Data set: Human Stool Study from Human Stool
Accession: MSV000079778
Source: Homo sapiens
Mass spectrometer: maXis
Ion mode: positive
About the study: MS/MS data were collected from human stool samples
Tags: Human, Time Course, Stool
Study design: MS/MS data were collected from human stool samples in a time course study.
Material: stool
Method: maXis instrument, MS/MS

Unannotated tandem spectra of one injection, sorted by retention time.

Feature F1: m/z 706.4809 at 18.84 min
strong (>30%): 706.4842
medium (5-30%): 175.1340 186.1243 313.1971 328.2311 351.2260 380.2455 389.2541 438.7840 439.3015 447.2918 467.3040 505.3376 563.3922

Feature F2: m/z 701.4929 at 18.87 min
strong (>30%): 327.2285 373.2321
medium (5-30%): 175.1313 186.1243 313.2007 328.2313 371.2486 374.2332 380.2452 389.2487 438.2873 467.3102 496.3311 525.3485

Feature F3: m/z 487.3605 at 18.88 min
strong (>30%): 487.3576
medium (5-30%): 114.8811 189.0091 189.1696 193.1286 261.0724 321.7839 327.2201 341.2016 351.2542 376.2988 403.2628 429.3183 485.3023

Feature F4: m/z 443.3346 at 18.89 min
strong (>30%): 443.3351
medium (5-30%): 140.0670 145.0995 158.0239 165.9315 171.0868 174.9875 189.0047 191.0571 225.0320 269.1601 297.0789 325.2154 441.2995

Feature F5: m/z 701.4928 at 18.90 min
strong (>30%): 175.1325 331.2094 380.2482 380.7510 389.2532 409.2681 438.2867 438.7938 447.2947 467.3092 496.3276 525.3522 563.3794 679.4568

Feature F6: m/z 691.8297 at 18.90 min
strong (>30%): 108.0850 115.0754 117.0908 137.1078 166.1287 175.1332 186.1232 233.1744 389.2515 447.2939 505.3331 563.3699
medium (5-30%): 195.1482 273.2042

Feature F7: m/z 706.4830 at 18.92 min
strong (>30%): 706.4835
medium (5-30%): 117.0898 157.1022 175.1335 233.1774 380.2484 389.2523 447.2916 467.3072 467.8124 496.3242 506.3466 621.4247 679.4531

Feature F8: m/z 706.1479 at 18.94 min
strong (>30%): 706.1495
medium (5-30%): 117.0897 380.2440 389.2520 400.2521 409.2625 438.2842 447.2954 467.3128 467.8007 505.3293 621.4141 679.4576 680.4583

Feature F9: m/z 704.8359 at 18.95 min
strong (>30%): 157.1241 313.1907 371.2407 400.2718 409.2661 438.2850 447.2960 467.3070 467.8104 496.3274 496.8261 505.3305 525.3439 563.3787

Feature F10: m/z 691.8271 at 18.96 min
strong (>30%): 108.0856 115.0753 117.0900 137.1064 173.1182 175.1339 186.1232 195.1460 233.1771 389.2495 447.2893 505.3276 621.4160
medium (5-30%): 680.5054

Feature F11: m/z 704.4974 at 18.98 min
strong (>30%): 157.1020 175.1294 264.1775 332.2184 351.7205 371.2435 380.2494 389.2476 409.2675 438.2910 447.2949 467.3122 496.3277 679.4456

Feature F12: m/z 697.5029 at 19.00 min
strong (>30%): 175.1339 186.1232 233.1743 380.2454 389.2476 409.2647 437.2770 438.7900 447.2904 467.3058 496.3317 505.3297 525.3479 583.8967

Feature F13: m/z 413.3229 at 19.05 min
strong (>30%): 413.3235
medium (5-30%): 108.0861 119.0878 139.0760 140.0693 147.0060 159.9689 165.1080 192.0006 213.1322 301.1464 302.1376 353.1457 411.3168

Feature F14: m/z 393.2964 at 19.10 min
strong (>30%): 149.0233
medium (5-30%): 116.9751 154.9801 155.0098 159.0299 170.9906 173.0130 174.9889 177.0070 184.8885 185.0076 209.0816 391.3180 393.2991

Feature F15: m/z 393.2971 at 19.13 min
strong (>30%): 149.0235
medium (5-30%): 116.9729 150.0283 153.0204 158.9969 167.0378 170.9950 173.0081 184.9820 198.9972 245.0656 291.1170 313.1664 393.2981

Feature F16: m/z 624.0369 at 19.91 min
strong (>30%): 622.0301
medium (5-30%): 540.0052 558.0184
weak (<5%): 477.9881

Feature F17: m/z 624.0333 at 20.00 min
strong (>30%): 622.0294
medium (5-30%): 477.9893 540.0060
weak (<5%): 393.9675 475.9932 558.0136 624.0397
